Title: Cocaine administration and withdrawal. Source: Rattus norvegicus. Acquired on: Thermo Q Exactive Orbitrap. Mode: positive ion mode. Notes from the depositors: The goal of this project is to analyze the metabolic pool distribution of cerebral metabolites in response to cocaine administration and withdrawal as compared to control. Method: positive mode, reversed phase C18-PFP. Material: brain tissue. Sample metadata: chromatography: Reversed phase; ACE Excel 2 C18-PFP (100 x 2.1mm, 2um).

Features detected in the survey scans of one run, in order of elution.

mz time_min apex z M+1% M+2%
285.2 4.23 2.9e4 - - -
286.2 4.24 7.6e4 - - -
294.3 4.24 6.6e4 - - -
95.1 4.24 3.4e4 - - -
287.2 4.24 3.3e4 - - -
946.8 4.24 3.0e4 - - -
731.2 4.24 6.6e4 - - -
330.2 4.24 3.5e4 - - -
319.1 4.24 2.5e4 - - -
331.1 4.24 2.5e4 - - -
303.1 4.24 2.4e4 - - -
495.4 4.25 9.0e4 - - -
731.7 4.25 8.2e4 - - -
488.1 4.25 7.6e4 - - -
482.4 4.25 6.8e4 1 27 18
476.9 4.25 6.6e4 - - -
489.2 4.25 4.7e4 - - -
391.0 4.25 4.1e4 1 36 25
490.0 4.25 3.7e4 - - -
389.8 4.25 2.4e4 - - -
476.4 4.26 3.2e4 - - -
868.4 4.26 3.1e4 - - -
981.2 4.26 2.5e4 - - -
753.6 4.27 9.9e4 - - -
510.1 4.27 9.0e4 - - -
502.7 4.27 7.6e4 - - -
491.3 4.27 5.5e4 1 48 -
496.7 4.27 4.3e4 - - -
508.8 4.28 1.0e5 - - -
508.1 4.28 9.4e4 - - -
175.0 4.28 4.7e4 - - -
498.5 4.28 2.7e4 - - -
368.3 4.29 4.7e4 1 30 -
505.8 4.29 3.6e4 - - -
524.9 4.29 7.9e4 1 30 -
512.3 4.29 4.9e4 - - -
518.6 4.29 4.8e4 1 33 -
776.1 4.29 3.3e4 - - -
272.1 4.29 2.6e4 - - -
977.6 4.30 1.1e5 - - -
